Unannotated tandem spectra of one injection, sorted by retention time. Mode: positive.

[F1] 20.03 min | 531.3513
(119.0856,1)
(174.1253,1)
(271.2048,1)
(315.1789,2)
(320.1393,1)
(330.2130,2)
(331.2218,4)
(332.2149,1)
(333.1873,1)
(334.1984,1)
(347.1548,25)
(348.1550,7)
(349.1639,1)
(362.1850,16)
(363.1823,5)
(364.1828,1)
(377.2094,2)
(383.3388,1)
(389.1833,1)
(392.1011,1)
(395.2924,3)
(396.2757,1)
(401.3426,1)
(404.2153,1)
(419.3365,1)
(449.2568,1)
(450.2736,1)
(454.3871,1)
(463.2909,4)
(481.3065,2)
(512.3379,4)
(513.3307,1)
(514.3298,1)
(528.3802,1)
(529.3403,2)
(531.3503,100)

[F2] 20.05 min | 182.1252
(89.0390,36)
(91.0571,30)
(103.0480,45)
(105.0581,58)
(106.0565,69)
(109.0451,49)
(110.0048,24)
(115.0685,24)
(116.0539,42)
(117.0535,33)
(118.0593,31)
(119.0720,30)
(120.0755,36)
(122.0611,46)
(123.0130,44)
(129.0624,19)
(130.0655,100)
(132.0780,48)
(134.0561,87)
(139.0476,34)
(142.0677,46)
(144.0866,33)
(149.0748,31)
(150.0837,28)
(158.0994,29)
(166.0226,19)
(175.0305,46)

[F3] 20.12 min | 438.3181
(93.0737,1)
(95.0796,1)
(105.0659,3)
(107.0821,2)
(109.1012,1)
(117.0652,1)
(119.0832,2)
(131.0810,1)
(133.1259,1)
(147.1178,1)
(277.2076,1)
(281.2224,1)
(295.2466,1)
(321.2591,1)
(325.2383,2)
(331.2118,1)
(335.1839,1)
(338.1572,1)
(341.2536,1)
(351.3006,7)
(351.7547,1)
(355.2597,1)
(365.2936,1)
(369.1341,1)
(369.3145,45)
(370.3180,7)
(375.2430,1)
(383.2775,1)
(385.2272,1)
(387.3247,24)
(388.1671,1)
(388.3264,4)
(401.2292,1)
(403.2115,1)
(436.3347,3)
(438.3167,100)

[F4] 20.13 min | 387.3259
(91.0471,6)
(93.0605,4)
(95.0799,4)
(105.0608,8)
(117.0686,6)
(118.0607,4)
(126.0468,3)
(129.0532,3)
(130.0687,5)
(131.0818,4)
(132.0820,4)
(158.0934,3)
(253.1881,6)
(269.2321,4)
(281.1783,4)
(285.1717,3)
(287.1579,5)
(295.2346,6)
(299.0722,4)
(309.2544,4)
(325.1605,4)
(333.1844,4)
(340.1721,4)
(342.2474,3)
(344.2006,4)
(351.2941,12)
(352.3160,8)
(353.1981,4)
(355.0719,4)
(357.3954,3)
(359.2424,4)
(369.3088,100)
(370.3185,22)
(371.2626,6)
(380.7537,4)
(385.3628,3)

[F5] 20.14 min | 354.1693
(97.0644,3)
(105.0632,3)
(106.0715,3)
(115.0586,3)
(118.0666,4)
(123.0444,4)
(129.0686,3)
(148.0364,3)
(160.1203,3)
(169.0609,3)
(180.0513,3)
(202.0288,3)
(249.1595,3)
(267.1218,3)
(269.1796,3)
(271.6979,3)
(276.1888,3)
(282.1843,3)
(294.2175,3)
(295.1107,3)
(299.1628,5)
(301.2305,3)
(303.6863,3)
(311.1837,3)
(317.1935,3)
(323.1482,5)
(324.1442,3)
(331.2172,13)
(332.2181,4)
(335.1923,3)
(338.1497,5)
(339.3243,3)
(347.2437,8)
(352.1402,3)
(352.2994,18)
(354.1647,100)

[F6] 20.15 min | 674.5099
(95.0777,13)
(117.0856,22)
(247.1676,13)
(288.1054,13)
(291.2183,87)
(298.1768,16)
(309.2219,24)
(312.1262,16)
(313.1638,13)
(335.2377,13)
(347.2430,32)
(347.3551,16)
(349.2443,29)
(371.2443,16)
(373.2444,18)
(387.2242,14)
(397.2265,17)
(403.1202,16)
(407.3073,43)
(408.2964,18)
(438.0879,13)
(446.3219,14)
(459.2816,22)
(460.2987,13)
(462.2965,13)
(468.2820,14)
(503.2885,15)
(504.3356,17)
(546.3694,17)
(593.9465,12)
(600.3228,17)
(657.4684,100)
(658.3267,14)
(658.4993,29)
(659.4747,21)
(672.4498,43)

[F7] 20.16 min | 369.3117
(99.0212,41)
(100.0852,11)
(105.0795,26)
(109.1019,11)
(112.0789,15)
(115.0503,10)
(116.0510,11)
(126.0330,19)
(168.0851,11)
(251.0744,15)
(264.0252,14)
(280.1706,11)
(287.0920,11)
(288.0609,14)
(294.1609,12)
(300.1196,11)
(305.1266,15)
(308.2952,14)
(310.2103,21)
(317.2123,13)
(321.1143,12)
(333.1913,32)
(338.1815,24)
(340.1946,14)
(348.1930,11)
(351.3076,25)
(352.1695,15)
(352.2946,11)
(353.0905,13)
(353.2451,13)
(354.1685,23)
(356.1862,11)
(361.1386,15)
(367.3131,44)
(367.7092,17)
(369.3160,100)

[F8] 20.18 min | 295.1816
(91.0486,39)
(92.0489,10)
(93.0492,11)
(94.0613,18)
(100.0706,12)
(103.0457,26)
(105.0763,21)
(106.0639,28)
(106.9906,11)
(107.9951,9)
(108.0884,11)
(109.0035,18)
(114.0075,9)
(115.0545,21)
(115.9658,15)
(117.0602,44)
(118.0660,26)
(119.0734,17)
(130.0600,50)
(132.0806,49)
(134.0035,45)
(134.0941,65)
(142.0855,17)
(144.0815,34)
(145.0877,34)
(153.0668,9)
(179.0720,10)
(255.2370,10)
(268.1288,14)
(272.1586,11)
(276.2208,9)
(279.1976,11)
(287.1515,12)
(292.1976,11)
(293.2046,9)
(295.1773,100)

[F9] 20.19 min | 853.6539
(101.0825,7)
(109.1145,7)
(147.0011,6)
(283.1556,6)
(312.1325,6)
(320.0938,6)
(325.2257,9)
(327.2560,6)
(329.0436,7)
(359.2410,8)
(365.2361,8)
(371.2675,8)
(389.1819,7)
(397.2941,9)
(398.3206,12)
(413.2905,7)
(415.2292,7)
(416.3365,30)
(423.2719,6)
(437.3023,7)
(438.3199,100)
(439.3168,62)
(440.3200,14)
(447.3361,10)
(454.0378,6)
(458.1829,6)
(461.2811,12)
(485.2428,6)
(511.3291,7)
(514.3390,6)
(528.2694,6)
(542.2982,7)
(566.2105,6)
(638.4271,6)
(736.4907,8)
(802.3726,7)

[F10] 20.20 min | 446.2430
(105.0628,8)
(107.0832,11)
(114.0315,9)
(118.0603,9)
(121.0696,9)
(130.0656,10)
(132.0632,8)
(272.1963,17)
(274.1128,13)
(275.1872,10)
(277.1866,9)
(287.1104,13)
(291.1838,41)
(292.1861,13)
(302.1762,15)
(307.2118,30)
(315.1457,10)
(315.7007,9)
(317.1591,14)
(331.2122,15)
(340.1831,9)
(351.6737,8)
(352.1857,8)
(355.2175,30)
(356.2084,12)
(358.3267,8)
(363.1974,17)
(371.2420,100)
(372.1787,9)
(375.2656,12)
(386.2220,13)
(404.2313,25)
(418.7159,8)
(427.3044,12)
(428.3452,25)
(444.2836,38)

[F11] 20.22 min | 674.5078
(115.0737,3)
(117.0868,14)
(175.1350,5)
(263.2038,3)
(291.2134,21)
(302.1707,3)
(309.2203,4)
(328.1700,3)
(331.2056,3)
(333.1935,3)
(341.1001,3)
(342.1021,3)
(347.2428,5)
(349.2605,14)
(350.2815,3)
(357.2791,6)
(359.2336,3)
(367.2682,3)
(380.2684,4)
(407.3022,4)
(415.2364,3)
(441.2063,3)
(465.3423,5)
(483.3513,6)
(523.3876,3)
(545.3701,3)
(563.2223,3)
(602.3018,3)
(636.2598,4)
(657.4849,42)
(658.4761,14)
(659.4664,5)
(671.3281,4)
(672.3260,9)
(672.4487,6)
(674.5004,100)

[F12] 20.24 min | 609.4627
(93.0695,31)
(114.0831,32)
(117.0712,29)
(119.0771,34)
(130.0358,43)
(291.0482,30)
(297.0669,33)
(307.1858,30)
(319.1631,54)
(326.1581,31)
(343.1954,33)
(345.1854,31)
(355.2654,56)
(357.0625,30)
(357.2806,65)
(358.2562,37)
(362.1801,33)
(371.2372,70)
(382.3132,35)
(383.3257,30)
(398.3448,30)
(401.1509,44)
(415.2881,100)
(416.2905,34)
(433.1622,44)
(446.1261,31)
(456.2967,45)
(473.2275,29)
(485.9862,30)
(565.7499,32)
(579.1755,35)
(590.3254,34)
(591.2973,31)
(604.2281,31)
(606.3405,30)
(607.3979,49)

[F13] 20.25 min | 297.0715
(91.0530,21)
(93.0664,21)
(94.0626,44)
(103.0609,19)
(105.0633,38)
(106.0333,16)
(107.0826,32)
(108.0861,21)
(110.0639,18)
(111.0725,20)
(114.9684,20)
(117.0524,100)
(117.9557,16)
(118.0625,80)
(119.0639,20)
(121.1070,18)
(125.0202,21)
(129.0692,20)
(131.1146,18)
(132.0782,46)
(133.0810,20)
(134.0111,47)
(134.0990,34)
(135.1077,46)
(152.0128,16)
(162.0128,20)
(175.1395,18)
(214.9940,24)
(258.1318,17)
(277.1657,18)
(279.1239,24)
(281.1097,18)
(283.2440,23)
(295.1798,69)

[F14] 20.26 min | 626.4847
(109.1024,6)
(145.1235,7)
(159.1121,8)
(270.0308,6)
(270.2368,6)
(278.1260,5)
(279.1570,7)
(289.1570,5)
(299.2553,5)
(303.2160,21)
(320.1973,9)
(333.2236,5)
(355.1660,6)
(355.3286,6)
(380.2697,17)
(381.1403,7)
(399.1577,5)
(408.1936,5)
(415.2838,100)
(416.2764,22)
(417.2979,6)
(418.0444,5)
(423.1283,5)
(452.2286,6)
(456.3083,11)
(507.2232,5)
(589.2371,6)
(591.5384,5)
(609.3061,10)
(609.4354,9)
(610.4152,9)
(611.3007,7)
(611.3874,7)
(623.3404,9)
(624.2343,13)
(624.4124,8)

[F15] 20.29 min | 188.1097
(88.0145,13)
(91.0514,10)
(92.0478,6)
(94.9697,3)
(100.0677,8)
(102.0364,8)
(103.0500,51)
(104.0571,5)
(105.0435,5)
(115.0496,68)
(116.0523,16)
(117.0606,30)
(118.0608,16)
(119.0734,13)
(120.0826,6)
(127.0519,8)
(128.0497,19)
(129.0482,10)
(129.9633,2)
(130.0624,64)
(131.0615,5)
(133.0585,8)
(134.0622,6)
(142.0636,6)
(143.0688,10)
(143.9768,2)
(144.0794,82)
(144.8422,4)
(145.0858,100)
(146.0769,5)
(156.1160,4)
(157.0758,5)
(158.0901,7)
(160.0726,5)
(173.0746,10)
(188.1080,11)

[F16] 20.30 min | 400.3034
(95.0820,26)
(105.0650,22)
(106.0699,16)
(107.0860,9)
(109.0971,19)
(112.1105,6)
(119.0827,6)
(121.0965,12)
(132.0995,13)
(133.1117,9)
(267.1406,7)
(275.1907,8)
(276.2067,7)
(283.2617,8)
(289.2181,12)
(299.1369,8)
(307.2220,7)
(332.2225,10)
(336.2894,92)
(337.2910,14)
(338.3124,11)
(339.2710,14)
(340.2640,6)
(354.2878,10)
(355.2971,13)
(357.2776,100)
(358.2828,53)
(364.2867,19)
(365.2656,7)
(366.2852,11)
(380.2738,7)
(381.3202,11)
(382.2885,33)
(383.2784,13)
(384.3031,12)
(398.3456,32)

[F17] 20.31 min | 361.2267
(91.0474,5)
(92.0570,5)
(95.0856,3)
(105.0704,8)
(106.0642,35)
(107.0788,13)
(109.0892,3)
(117.0535,21)
(118.0648,68)
(119.0700,16)
(120.0984,3)
(124.0201,4)
(129.0680,4)
(130.0660,13)
(131.0705,10)
(132.0800,100)
(133.0879,5)
(134.0941,4)
(135.1128,4)
(143.0824,3)
(144.0805,21)
(145.0856,18)
(146.0934,4)
(158.0949,12)
(159.1112,10)
(160.1035,4)
(174.1292,46)
(175.1333,6)
(273.1418,3)
(287.1458,3)
(307.2192,29)
(326.6582,3)
(345.2592,4)
(348.2547,3)
(358.2849,9)
(359.2841,26)

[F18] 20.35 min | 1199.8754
(357.2787,18)
(358.2819,8)
(359.2874,1)
(375.2907,3)
(376.2913,1)
(410.3255,5)
(411.3250,2)
(415.2818,100)
(416.2842,28)
(417.2895,4)
(433.2902,6)
(434.2961,1)
(456.3081,16)
(457.3112,5)
(785.5938,13)
(786.5939,9)
(787.5978,3)
(802.6133,2)
(803.6127,2)
(807.5744,75)
(808.5773,40)
(809.5767,11)
(810.5846,3)

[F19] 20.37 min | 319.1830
(91.0523,2)
(104.0484,2)
(105.0292,1)
(117.0557,3)
(118.0643,7)
(119.0713,1)
(128.0481,11)
(129.0494,2)
(130.0615,1)
(143.0701,1)
(144.0769,1)
(146.0608,21)
(147.0640,2)
(158.0938,2)
(174.1239,1)
(257.0989,1)
(259.1162,1)
(260.1100,1)
(261.1151,1)
(263.1246,1)
(271.1209,1)
(274.1109,7)
(275.1180,2)
(286.1787,1)
(287.1533,1)
(288.1299,4)
(289.1308,8)
(290.1340,2)
(303.1514,2)
(304.1516,4)
(305.1586,1)
(319.1799,100)

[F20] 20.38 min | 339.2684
(93.0799,9)
(94.0699,5)
(102.0411,6)
(105.0672,18)
(107.0725,9)
(108.0665,6)
(109.0952,10)
(115.0495,7)
(119.0852,5)
(125.0680,5)
(130.0719,5)
(131.0812,11)
(132.0802,8)
(133.0957,6)
(141.0259,6)
(145.0987,5)
(264.0140,5)
(265.2039,6)
(266.1839,5)
(268.2139,8)
(270.1743,5)
(281.2147,6)
(296.2656,9)
(298.1257,6)
(306.1762,7)
(308.2263,7)
(308.7293,6)
(309.2274,8)
(313.1075,5)
(320.1234,5)
(321.2577,100)
(322.2662,28)
(323.2532,7)
(331.2169,7)
(332.1060,7)
(337.1522,8)

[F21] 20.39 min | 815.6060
(262.1820,1)
(273.1913,2)
(275.2019,1)
(295.2393,2)
(309.2542,2)
(319.2425,7)
(320.2424,3)
(337.2543,7)
(338.2590,7)
(357.2728,4)
(369.2796,56)
(370.2819,37)
(370.9586,1)
(371.2795,12)
(372.2615,1)
(375.2653,2)
(387.0923,1)
(387.2893,100)
(388.2914,64)
(389.2973,13)
(390.3073,2)
(401.3152,1)
(405.2962,23)
(406.2919,6)
(407.2897,4)
(422.2817,2)
(423.3024,6)
(424.1663,3)
(424.3347,18)
(425.2148,5)
(425.3412,5)
(426.1943,4)
(427.2237,2)
(612.2942,1)
(797.5920,1)
(798.5798,1)

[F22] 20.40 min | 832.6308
(107.1089,2)
(115.0820,2)
(259.1746,2)
(275.1963,2)
(319.2441,3)
(327.2150,2)
(337.2528,12)
(338.2539,12)
(339.2540,4)
(352.2288,2)
(355.2509,2)
(357.2679,2)
(358.2684,2)
(369.2763,85)
(370.2802,55)
(371.2818,12)
(387.2882,42)
(388.2939,32)
(389.2940,7)
(405.2986,16)
(406.3064,11)
(407.2955,3)
(423.3066,18)
(424.3042,9)
(425.3185,2)
(439.3295,2)
(440.3377,100)
(441.3401,64)
(442.1904,2)
(442.3445,14)
(443.2123,2)
(443.3496,2)
(798.5742,2)
(815.6212,3)
(816.6072,9)
(817.5970,2)

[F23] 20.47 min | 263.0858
(108.9343,1)
(109.0553,2)
(109.1199,2)
(113.0367,8)
(114.0346,5)
(115.0486,9)
(116.0473,3)
(117.0637,4)
(131.0770,2)
(133.0904,2)
(140.0486,100)
(140.1860,1)
(141.0497,11)
(144.0758,2)
(151.1280,1)
(166.0638,2)
(167.0615,19)
(169.0507,2)
(185.1341,5)
(186.0630,2)
(196.0532,1)
(213.0585,4)
(245.1293,2)
(251.1291,2)
(261.1269,2)
(263.0833,48)

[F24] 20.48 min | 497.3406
(99.0412,22)
(100.0482,2)
(104.0671,1)
(107.0779,1)
(116.0542,1)
(119.0646,1)
(127.0378,42)
(128.0416,3)
(130.1591,10)
(145.1062,1)
(263.0803,1)
(271.2223,46)
(272.2200,8)
(273.2094,3)
(284.9893,1)
(285.0746,1)
(285.2356,100)
(286.2375,18)
(287.2342,6)
(319.1667,1)
(331.2029,1)
(336.1991,1)
(355.2518,1)
(357.2733,6)
(368.1151,1)
(372.2272,1)
(380.3256,1)
(397.2478,18)
(398.2488,2)
(399.2555,1)
(414.3030,1)
(415.2980,2)
(443.2684,1)
(443.7829,1)
(445.2406,2)
(495.3586,2)

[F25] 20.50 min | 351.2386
(88.0174,11)
(97.0624,11)
(103.0514,17)
(104.0494,13)
(105.0753,25)
(106.0662,58)
(117.0576,16)
(118.0626,45)
(120.0767,13)
(121.0590,40)
(126.0320,11)
(131.0692,20)
(132.0787,100)
(137.0943,10)
(145.1197,12)
(146.0971,16)
(159.1022,11)
(174.1267,57)
(258.0551,11)
(263.1256,10)
(269.1819,13)
(271.2307,13)
(277.1616,14)
(278.2137,13)
(300.1524,10)
(304.1938,14)
(311.1859,12)
(321.1150,11)
(327.7339,14)
(331.7213,16)
(332.0666,12)
(335.2541,10)
(337.1964,11)
(343.2611,16)
(349.3019,14)
(351.2368,72)

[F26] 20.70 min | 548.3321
(97.0257,40)
(105.0937,22)
(118.0640,24)
(132.0774,61)
(174.1304,100)
(254.1870,23)
(270.3196,52)
(273.1987,30)
(279.1815,36)
(295.2588,21)
(316.1822,24)
(317.1581,24)
(333.2441,20)
(357.2299,50)
(369.2402,52)
(370.2535,27)
(371.2463,38)
(372.6573,20)
(373.2288,24)
(387.2677,46)
(392.2127,33)
(413.2615,100)
(419.1435,23)
(419.2779,27)
(426.2404,20)
(433.2806,26)
(435.3816,26)
(437.2561,31)
(456.2702,21)
(458.3636,23)
(461.2614,22)
(490.3018,27)
(499.2599,22)
(515.3422,29)
(545.3409,96)
(546.3414,64)

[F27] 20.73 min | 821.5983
(128.0203,1)
(132.0976,2)
(174.1243,3)
(270.3220,2)
(290.2278,2)
(291.1918,2)
(309.2106,5)
(310.1999,2)
(338.1239,1)
(339.2560,2)
(354.0743,1)
(400.3058,2)
(401.3069,3)
(402.2831,3)
(405.2704,1)
(416.2968,4)
(422.2876,100)
(423.0989,1)
(423.2916,61)
(424.2936,13)
(425.2529,2)
(427.2852,2)
(431.0987,2)
(432.1699,2)
(434.3214,2)
(439.3218,2)
(441.7465,2)
(443.2599,3)
(449.2848,1)
(450.2592,2)
(453.5033,2)
(530.4562,2)
(540.4662,1)
(734.3436,2)
(766.4361,2)
(805.3958,2)

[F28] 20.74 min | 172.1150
(90.0438,32)
(91.0484,66)
(102.0404,47)
(103.0513,71)
(106.0710,26)
(115.0474,100)
(117.0539,81)
(118.0765,28)
(124.0312,33)
(130.0703,61)
(143.0747,56)
(144.0724,25)

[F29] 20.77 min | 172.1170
(91.0454,63)
(103.0496,25)
(106.0625,29)
(113.0871,29)
(115.0612,32)
(117.0563,77)
(126.0271,65)
(129.0401,33)
(130.0663,100)
(131.0971,20)
(132.1287,46)
(143.0679,37)

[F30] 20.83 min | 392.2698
(91.0490,6)
(105.0707,2)
(106.0628,23)
(107.0651,2)
(115.0583,2)
(117.0576,19)
(117.9924,1)
(118.0642,81)
(119.0673,7)
(120.0761,4)
(130.0644,14)
(131.0733,8)
(132.0799,100)
(133.0839,10)
(142.0767,3)
(144.0791,21)
(145.0898,19)
(146.0949,5)
(157.1001,2)
(158.0955,11)
(159.1062,18)
(160.1069,4)
(174.1302,60)
(175.1367,8)
(176.1370,1)
(304.1975,2)
(308.0922,2)
(335.2098,1)
(336.2005,3)
(337.2083,2)
(345.2182,1)
(355.2529,3)
(357.2601,2)
(372.2537,1)
(374.2194,2)
(390.3056,5)

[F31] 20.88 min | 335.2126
(93.0513,1)
(94.0610,3)
(105.0687,2)
(106.0640,14)
(107.0550,3)
(115.0534,1)
(117.0653,1)
(118.0646,1)
(119.0708,3)
(122.0570,1)
(134.0928,3)
(135.0807,4)
(144.0811,1)
(162.0911,1)
(263.1188,1)
(289.1319,2)
(290.1394,3)
(291.1462,1)
(303.1494,2)
(304.1544,2)
(305.1651,4)
(306.1641,1)
(319.1833,3)
(320.1893,2)
(333.3373,1)
(335.2116,100)

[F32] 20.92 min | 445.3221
(271.2217,1)
(272.2009,14)
(273.2000,2)
(289.1794,1)
(315.1855,2)
(317.2046,1)
(326.1774,1)
(329.2007,4)
(330.2025,2)
(331.2154,1)
(341.1992,2)
(342.2057,4)
(343.2139,3)
(344.2265,2)
(347.2509,1)
(355.2231,3)
(356.2231,3)
(357.2307,29)
(358.2340,8)
(371.2454,14)
(372.2556,4)
(387.2783,100)
(388.2803,23)
(389.2788,4)
(443.3048,6)
(445.3198,63)

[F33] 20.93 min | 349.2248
(91.0495,1)
(93.0575,1)
(94.0636,2)
(96.0475,1)
(106.0630,14)
(107.0520,1)
(115.0538,1)
(117.0619,1)
(118.0666,3)
(119.0562,1)
(132.0807,1)
(134.0942,14)
(135.0921,2)
(151.0926,1)
(162.0936,1)
(176.1126,1)
(260.1301,1)
(265.1375,1)
(275.1568,1)
(277.1516,1)
(278.1376,1)
(290.1348,1)
(293.1855,1)
(303.1529,1)
(304.1516,2)
(317.1565,2)
(318.1750,2)
(319.1715,4)
(320.1571,1)
(331.2318,1)
(333.1909,6)
(334.1723,1)
(335.1757,1)
(347.2439,2)
(347.7194,1)
(349.2238,100)

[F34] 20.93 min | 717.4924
(356.2184,1)
(371.2486,84)
(372.2510,25)
(373.2478,4)
(387.2791,2)
(422.2888,1)
(423.2990,1)
(514.3209,7)
(515.3193,2)
(528.3332,3)
(529.3415,2)
(544.3675,100)
(545.3709,45)
(546.3768,10)
(547.3681,1)
(715.4752,1)
(717.4874,34)

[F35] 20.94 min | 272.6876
(91.0548,14)
(96.0777,100)
(97.0778,16)
(98.0897,15)
(106.0485,11)
(110.0988,21)
(115.0696,10)
(116.0572,12)
(117.0575,11)
(130.0653,24)
(139.1333,27)
(140.1444,16)
(142.0679,10)
(144.0715,13)
(156.0737,15)
(157.0855,17)
(158.1085,11)
(170.0951,13)
(184.1045,9)
(254.1764,11)
(258.1356,13)
(259.1305,15)
(265.1613,22)
(270.3147,53)
(271.1423,15)

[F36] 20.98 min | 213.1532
(91.0506,27)
(92.0546,4)
(93.0652,15)
(94.0711,3)
(95.0823,9)
(97.0612,27)
(98.0633,4)
(99.0433,3)
(101.0580,3)
(103.0507,6)
(104.0555,2)
(105.0691,31)
(106.0764,2)
(107.0838,100)
(108.0876,12)
(109.0698,15)
(110.0793,2)
(111.0799,96)
(112.0833,5)
(113.0601,24)
(115.0577,4)
(119.0825,4)
(121.0882,3)
(123.0797,5)
(125.0695,4)
(126.0596,2)
(127.0743,2)
(129.0588,6)
(135.1132,14)
(136.1180,4)
(137.1111,1)
(139.0788,9)
(140.0820,2)
(153.1264,27)
(154.1308,3)
(167.1389,3)

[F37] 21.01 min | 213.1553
(91.0500,47)
(92.0519,5)
(93.0663,15)
(95.0803,9)
(96.0547,2)
(97.0609,30)
(98.0605,1)
(99.0666,2)
(101.0691,2)
(103.0523,5)
(104.0600,2)
(105.0683,39)
(106.0716,6)
(107.0844,85)
(108.0874,7)
(109.0689,10)
(110.0753,3)
(111.0799,100)
(112.0819,7)
(113.0585,20)
(114.0621,2)
(115.0551,1)
(119.0856,3)
(120.0932,2)
(121.0805,1)
(123.0786,3)
(124.0848,2)
(125.0830,11)
(127.0714,2)
(129.0542,4)
(135.1157,15)
(136.1185,1)
(139.0811,9)
(153.1284,32)
(154.1297,2)
(167.1438,5)

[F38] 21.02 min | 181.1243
(91.0511,28)
(108.0893,32)
(111.0876,100)
(112.9370,10)
(126.0598,27)
(155.0818,12)
(178.0024,3)

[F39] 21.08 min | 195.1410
(91.0498,94)
(93.0699,37)
(94.0582,14)
(97.0192,7)
(98.0507,36)
(102.0451,15)
(103.0494,12)
(105.0720,72)
(105.9706,4)
(106.0734,12)
(107.0851,100)
(107.9888,6)
(109.0857,19)
(110.0821,18)
(111.0812,47)
(112.0616,11)
(115.0473,8)
(120.0362,5)
(122.0635,10)
(129.0700,9)
(137.1168,7)
(139.0809,11)
(145.1008,10)
(167.0677,23)
(169.1357,12)

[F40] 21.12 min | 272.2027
(91.0507,1)
(93.0648,1)
(105.0688,3)
(106.0677,1)
(107.0816,3)
(111.0791,1)
(113.0596,2)
(115.0515,2)
(117.0615,4)
(118.0652,2)
(121.0920,1)
(123.0757,1)
(125.0648,1)
(128.0830,1)
(129.0549,2)
(130.0638,3)
(131.0788,2)
(132.0788,2)
(133.0778,1)
(142.0693,1)
(143.0746,2)
(144.0824,2)
(145.0827,1)
(153.1275,1)
(156.0822,1)
(157.0908,2)
(158.0968,4)
(174.1220,1)
(184.1147,2)
(185.1196,1)
(198.1279,2)
(214.1577,1)
(256.1690,1)
(265.1746,1)
(270.3125,2)
(272.2004,100)

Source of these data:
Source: Bacteria (unidentified marine isolate)
MS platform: micrOTOF-Q II
Setting: cnidarian-associated
Material: bacterial culture extract
Extract: ethyl acetate
Insecticidal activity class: C
Method: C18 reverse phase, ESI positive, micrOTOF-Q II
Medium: A1 liquid medium
Title: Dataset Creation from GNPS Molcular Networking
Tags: Marine, Bacteria
